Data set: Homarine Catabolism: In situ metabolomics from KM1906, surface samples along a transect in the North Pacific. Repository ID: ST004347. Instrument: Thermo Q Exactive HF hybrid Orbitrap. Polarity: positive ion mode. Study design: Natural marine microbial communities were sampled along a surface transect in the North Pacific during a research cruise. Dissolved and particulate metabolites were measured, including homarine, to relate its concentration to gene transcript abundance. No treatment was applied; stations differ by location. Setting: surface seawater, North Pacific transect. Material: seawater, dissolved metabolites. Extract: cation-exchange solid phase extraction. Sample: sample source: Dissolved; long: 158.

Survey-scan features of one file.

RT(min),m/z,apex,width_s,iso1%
7.07,196.108,2.3e4,12,-
7.07,446.991,2.3e4,13,-
7.09,96.056,5.6e4,25,-
7.09,69.045,4.3e4,14,-
7.09,73.077,4.2e4,71,-
7.09,120.056,3.6e4,16,-
7.09,68.050,2.4e4,80,-
7.10,269.057,9.3e4,27,-
7.10,96.045,7.1e4,13,-
7.10,468.973,5.9e4,18,-
7.10,110.072,3.6e4,21,-
7.10,85.052,3.5e4,13,-
7.10,183.161,2.7e4,45,-
7.10,106.066,2.2e4,9,-
7.10,110.061,1.9e4,7,-
7.10,116.045,1.9e4,10,-
7.10,149.014,1.7e4,23,-
7.10,308.989,1.6e4,7,-
7.12,162.113,4.1e4,23,-
7.12,216.096,3.9e4,7,-
7.12,217.089,3.8e4,14,-
7.12,208.118,3.0e4,26,-
7.12,226.053,2.8e4,17,-
7.12,149.118,2.7e4,83,-
7.12,97.051,2.4e4,9,-
7.12,98.061,2.1e4,20,-
7.12,105.070,2.0e4,7,-
7.12,256.080,2.0e4,10,-
7.14,288.012,3.1e4,15,-
7.14,330.959,2.8e4,20,-
7.14,128.071,2.6e4,7,-
7.14,286.213,2.5e4,10,-
7.14,154.050,2.4e4,16,-
7.14,145.986,2.3e4,68,-
7.14,114.055,2.0e4,10,-
7.14,63.064,1.9e4,7,-
7.15,130.087,6.6e4,121,-
7.15,216.143,3.8e4,18,-
7.15,199.127,2.2e4,23,-
7.15,164.982,1.8e4,7,-
7.17,157.097,7.7e4,18,-
7.17,152.071,5.6e4,20,-
7.17,351.946,3.5e4,13,-
7.17,60.058,3.1e4,35,-
7.17,169.123,3.1e4,10,-
7.17,107.061,3.0e4,12,-
7.17,246.243,1.9e4,25,-
7.17,156.102,1.8e4,10,-
7.18,123.056,3.1e4,47,-
7.18,268.155,2.3e4,9,-
7.18,230.085,2.0e4,7,-
7.18,178.123,1.9e4,9,-
7.20,188.128,3.0e4,23,-
7.20,125.083,1.9e4,15,-
7.20,120.081,1.9e4,5,-
7.21,189.066,6.0e4,24,-
7.21,267.963,2.9e4,19,-
7.21,127.087,2.8e4,86,-
7.21,137.984,1.9e4,24,-
7.21,122.060,1.8e4,10,-
7.23,258.080,5.7e4,16,-
7.23,212.212,3.8e4,25,-
7.23,170.118,1.7e4,59,-
7.24,236.074,4.6e4,45,-
7.24,162.985,2.4e4,55,-
7.26,223.085,5.7e4,26,-
7.26,149.060,3.7e4,12,-
7.26,216.066,3.6e4,27,-
7.26,193.095,3.5e4,20,-
7.26,195.088,3.4e4,96,-
7.26,126.066,2.5e4,33,-
7.27,112.087,4.0e4,18,-
7.27,84.081,3.1e4,17,-
7.27,219.048,2.8e4,9,-
7.27,77.039,2.7e4,47,-
7.27,108.927,2.2e4,7,-
7.29,181.140,5.3e4,16,-
7.29,355.369,5.3e4,34,-
7.29,193.002,3.6e4,83,-
7.30,165.988,9.3e4,19,-
7.30,191.111,6.1e4,14,-
7.30,140.127,6.0e4,50,-
7.30,73.066,3.3e4,16,-
7.30,225.135,3.2e4,4,-
7.32,206.140,5.6e4,139,-
7.32,105.045,4.3e4,94,-
7.32,147.081,4.0e4,14,-
7.33,139.988,5.5e4,77,-
7.33,150.965,4.0e4,16,-
7.33,90.917,3.7e4,12,-
7.35,172.116,9.4e4,163,-
7.35,148.097,5.2e4,16,-
7.35,69.046,2.8e4,7,-
7.36,100.937,9.7e4,22,-
7.36,136.994,6.2e4,17,-
7.36,329.280,5.5e4,69,-
7.36,115.948,5.5e4,10,-
7.36,396.917,4.8e4,16,-
7.36,111.067,4.0e4,26,-
7.38,73.077,5.7e4,36,-
7.38,215.088,4.6e4,16,-
7.38,234.186,4.5e4,57,-
7.38,474.894,4.0e4,42,-
7.38,228.232,3.8e4,12,-
7.38,213.094,2.9e4,8,-
7.39,294.952,8.8e4,74,-
7.39,118.019,6.5e4,9,-
7.39,172.097,6.3e4,12,-
7.39,181.644,6.2e4,14,-
7.39,180.382,5.5e4,18,-
7.39,392.288,5.1e4,31,-
7.39,212.212,4.4e4,8,-
7.39,260.151,3.9e4,30,-
7.41,207.018,5.7e4,46,-
7.41,133.134,4.9e4,29,-
7.41,140.107,4.1e4,6,-
7.41,117.139,4.0e4,12,-
7.42,186.953,5.0e4,32,-
7.42,300.885,5.0e4,17,-
7.42,88.051,4.5e4,77,-
7.44,290.269,6.7e4,15,-
7.44,356.881,5.0e4,29,-
7.46,313.144,1.0e5,231,-
7.46,265.178,8.0e4,59,-
7.46,126.105,6.7e4,21,-
7.46,227.548,6.2e4,27,-
7.46,424.264,5.9e4,167,-
7.46,188.028,3.4e4,12,-
7.47,322.910,4.0e4,7,-
7.50,241.155,1.0e5,121,-
7.50,208.128,4.3e4,7,-
7.50,354.099,3.6e4,9,-
7.50,93.045,3.6e4,36,-
7.50,62.073,3.4e4,14,-
7.52,141.066,8.7e4,27,-
7.52,312.041,5.2e4,160,-
7.52,353.936,4.8e4,25,-
7.52,193.002,4.6e4,30,-
7.52,84.057,4.2e4,13,-
7.52,89.080,3.8e4,20,-
7.53,400.888,1.0e5,85,-
7.53,250.051,5.9e4,89,-
7.53,335.979,5.0e4,28,-
7.53,213.094,3.0e4,15,-
7.53,77.039,2.7e4,27,-
7.55,105.045,4.3e4,38,-
7.55,112.096,4.1e4,12,-
7.55,101.072,3.9e4,6,-
7.55,355.935,3.1e4,8,-
7.56,191.111,6.7e4,128,-
7.56,193.095,4.5e4,5,-
7.56,211.108,3.9e4,21,-
7.56,315.301,3.4e4,19,-
7.56,209.013,2.2e4,6,-
7.58,118.420,9.6e4,6,-
7.58,117.755,9.2e4,20,-
7.58,103.087,5.2e4,24,-
7.58,256.059,4.7e4,66,-
7.58,133.072,4.5e4,13,-
7.58,162.985,3.2e4,59,-
7.59,118.155,6.3e4,6,-
7.59,86.097,5.7e4,52,-
7.59,142.080,4.8e4,14,-
7.59,87.056,4.0e4,41,-
7.59,178.986,3.9e4,31,-
7.59,178.123,2.6e4,30,-
7.61,91.030,7.1e4,44,-
7.61,136.022,5.3e4,42,-
7.61,208.935,4.7e4,13,-
7.61,66.035,3.2e4,36,-
7.61,75.094,2.9e4,11,-
7.63,96.056,3.8e4,17,-
7.63,436.343,3.7e4,12,-
7.63,242.125,3.4e4,8,-
7.63,140.046,3.4e4,13,-
7.63,158.118,3.1e4,56,-
7.63,148.039,2.7e4,18,-
7.63,106.053,2.5e4,25,-
7.63,324.217,2.0e4,21,-
7.64,212.212,3.9e4,65,-
7.64,156.139,3.8e4,55,-
7.64,286.118,3.3e4,14,-
7.64,127.087,3.2e4,22,-
7.64,332.186,3.0e4,9,-
7.64,117.139,2.8e4,60,-
7.66,67.042,3.2e4,38,-
7.66,285.201,3.1e4,33,-
7.66,78.956,2.8e4,14,-
7.66,194.068,2.5e4,17,-
7.66,382.131,2.1e4,15,-
7.66,188.032,1.9e4,45,-
7.67,85.052,3.4e4,9,-
7.67,138.066,3.2e4,8,-
7.67,145.986,2.8e4,21,-
7.67,140.144,2.7e4,23,-
7.69,112.062,9.9e4,20,-
7.69,120.056,3.4e4,8,-
7.69,130.050,3.4e4,19,-
7.69,430.059,3.3e4,18,-
7.69,208.128,3.2e4,135,-
7.69,84.058,2.4e4,30,-
7.69,226.211,2.3e4,22,-
7.69,243.207,2.2e4,6,-
7.69,84.081,1.8e4,21,-
7.69,97.065,1.6e4,25,-
7.70,216.096,4.4e4,21,-
7.70,69.046,3.5e4,21,-
7.70,98.985,2.9e4,48,-
7.70,411.057,2.4e4,19,-
7.70,186.197,2.2e4,43,-
7.70,520.356,2.2e4,14,-
7.70,159.158,2.2e4,11,-
7.70,425.267,2.0e4,13,-
7.70,243.055,1.9e4,27,-
7.70,295.058,1.8e4,16,-
7.72,98.061,2.2e4,9,-
7.72,147.081,1.9e4,28,-
7.72,187.127,1.8e4,25,-
7.72,80.949,1.7e4,43,-
7.73,259.997,8.8e4,23,-
7.73,197.067,8.8e4,21,-
7.73,318.028,2.2e4,82,-
7.73,324.935,2.1e4,15,-
7.73,105.034,1.7e4,7,-
7.73,154.059,1.7e4,5,-
7.75,100.051,5.4e4,19,-
7.75,116.035,2.9e4,18,-
7.75,199.127,2.4e4,49,-
7.75,330.264,1.8e4,5,-
7.75,164.971,1.7e4,8,-
7.75,169.072,1.7e4,12,-
7.76,128.071,6.4e4,5,-
7.76,258.963,2.8e4,12,-
7.76,355.935,2.1e4,66,-
7.76,166.108,2.1e4,5,-
7.80,155.118,2.0e4,52,-
7.80,208.170,1.8e4,17,-
7.80,96.033,1.8e4,20,-
7.80,422.870,1.7e4,16,-
7.81,92.132,2.2e4,18,-
7.81,158.986,1.8e4,6,-
7.81,98.091,1.7e4,21,-
7.81,209.013,1.7e4,32,-
7.83,93.138,6.7e4,25,-
7.83,98.024,3.5e4,18,-
7.83,101.080,2.0e4,42,-
7.83,289.249,1.8e4,27,-
7.83,105.070,1.6e4,7,-
7.84,128.071,8.8e4,5,-
7.84,291.070,7.3e4,24,-
7.84,269.088,5.2e4,21,-
7.84,314.147,3.4e4,26,-
7.84,165.139,1.8e4,21,-
7.84,152.128,1.6e4,17,-
7.86,117.111,1.6e4,37,-
7.88,158.081,3.0e4,27,-
7.89,138.137,5.8e4,24,-
7.89,360.181,2.1e4,59,-
7.89,262.144,1.6e4,50,-
7.91,141.034,3.9e4,20,-
7.91,145.097,2.1e4,30,-
7.91,126.075,1.8e4,9,-
7.91,234.134,1.6e4,19,-
7.92,198.185,2.4e4,125,-
7.92,213.094,1.7e4,6,-
7.95,191.139,3.0e4,26,-
7.95,227.546,1.7e4,12,-
7.95,114.067,1.6e4,21,-
7.95,160.023,1.5e4,10,-
7.97,115.047,8.3e4,22,-
7.97,154.059,1.9e4,13,-
7.98,146.081,1.0e5,23,-
7.98,128.071,1.0e5,10,-
7.98,199.085,9.7e4,22,-
7.98,124.100,9.2e4,9,-
7.98,156.991,5.8e4,12,-
7.98,158.986,2.5e4,9,-
7.98,181.123,1.6e4,13,-
8.02,99.092,1.8e4,37,-
8.02,209.121,1.7e4,16,-
8.03,111.045,6.0e4,23,-
8.05,113.035,1.8e4,16,-
8.05,227.550,1.7e4,15,-
8.07,131.045,2.2e4,17,-
8.08,168.946,6.4e4,74,-
8.08,252.080,2.8e4,17,-
8.08,430.025,1.6e4,18,-
8.08,212.165,1.6e4,46,-
8.08,102.067,1.6e4,10,-
8.10,112.040,6.0e4,23,-
8.10,135.056,5.9e4,21,-
8.11,109.040,4.1e4,20,-
8.11,198.113,1.8e4,9,-
8.11,153.027,1.8e4,17,-
8.13,256.166,2.4e4,45,-
8.13,101.060,2.0e4,114,-
8.15,141.066,5.0e4,20,-
8.15,230.098,2.3e4,10,-
8.15,378.863,2.2e4,55,-
8.15,244.093,1.6e4,13,-
8.15,202.108,1.6e4,24,-
8.16,279.903,2.3e4,34,-
8.16,114.055,1.7e4,23,-
8.16,110.061,1.6e4,19,-
8.18,112.062,9.9e4,18,-
8.18,127.051,9.7e4,23,-
8.18,159.077,3.5e4,22,-
8.18,425.267,1.9e4,27,-
8.18,130.134,1.7e4,17,-
8.20,198.128,1.6e4,19,-
8.21,186.186,2.2e4,136,-
8.21,422.870,1.9e4,21,-
8.24,234.918,7.2e4,75,-
8.24,319.055,2.0e4,37,-
8.26,240.919,5.2e4,48,-
8.26,300.885,4.8e4,56,-
8.26,340.349,2.5e4,17,-
8.26,102.067,2.0e4,10,-
8.26,290.035,1.7e4,20,-
8.26,91.051,1.6e4,40,-
8.26,294.973,1.6e4,17,-
8.26,189.124,1.6e4,21,-
8.26,123.117,1.6e4,25,-
8.26,105.034,1.6e4,27,-
8.28,107.967,4.5e4,40,-
8.28,107.050,3.6e4,27,-
8.28,142.080,3.3e4,13,-
8.28,251.223,2.8e4,32,-
8.28,86.036,2.5e4,20,-
8.28,164.982,1.9e4,11,-
8.28,213.160,1.7e4,42,-
8.28,70.041,1.7e4,9,-
8.28,157.029,1.7e4,9,-
8.29,166.975,3.1e4,48,-
8.29,430.025,1.9e4,14,-
8.29,469.939,1.9e4,33,-
8.29,280.900,1.8e4,22,-
8.29,243.055,1.6e4,29,-
8.31,117.066,1.0e5,22,-
8.31,212.033,5.7e4,75,-
8.31,117.103,2.3e4,84,-
8.31,160.181,1.9e4,8,-
8.31,137.082,1.9e4,18,-
8.32,113.071,2.6e4,22,-
8.32,252.025,2.3e4,32,-
8.32,416.848,1.7e4,26,-
8.32,452.882,1.6e4,18,-
8.32,153.091,1.6e4,33,-
8.32,203.103,1.6e4,7,-
8.34,191.054,2.4e4,23,-
8.34,274.911,1.9e4,44,-
8.34,162.907,1.7e4,41,-
8.34,170.129,1.6e4,19,-
8.34,402.885,1.6e4,12,-
8.35,157.170,1.7e4,23,-
8.35,96.033,1.6e4,20,-
8.37,143.082,4.7e4,19,-
8.37,122.097,3.1e4,106,-
8.37,185.092,2.1e4,24,-
8.37,98.091,1.8e4,6,-
8.37,161.093,1.7e4,32,-
8.38,142.080,3.5e4,5,-
8.38,221.000,1.8e4,11,-
8.38,223.037,1.7e4,14,-
8.38,159.158,1.6e4,14,-
8.40,188.027,3.3e4,52,-
8.40,445.166,2.1e4,48,-
8.40,140.021,1.7e4,24,-
8.40,261.144,1.5e4,10,-
8.41,152.057,9.3e4,20,-
8.41,156.052,5.0e4,19,-
8.41,128.107,2.1e4,64,-
8.41,216.107,2.1e4,19,-
8.41,76.076,1.7e4,48,-
8.43,193.010,9.2e4,15,-
8.43,199.018,4.9e4,16,-
8.43,331.083,2.7e4,12,-
8.43,176.039,1.9e4,17,-
8.43,227.201,1.7e4,24,-
8.43,168.158,1.7e4,36,-
8.45,162.113,9.1e4,20,-
8.45,154.057,8.3e4,21,-
8.45,218.063,6.4e4,15,-
8.45,154.051,5.9e4,22,-
8.45,138.028,4.5e4,20,-
8.45,258.118,3.6e4,22,-
8.45,113.033,2.7e4,25,-
8.45,228.144,2.4e4,22,-
8.45,181.123,1.9e4,36,-
8.45,315.921,1.8e4,32,-
8.45,356.280,1.7e4,35,-
8.45,226.211,1.7e4,17,-
8.45,133.106,1.7e4,8,-
8.45,185.165,1.6e4,24,-
8.46,227.547,2.0e4,45,-
8.46,174.039,1.9e4,16,-
8.46,175.108,1.6e4,11,-
8.48,148.097,4.4e4,50,-
8.48,276.128,2.6e4,8,-
8.48,156.038,2.3e4,21,-
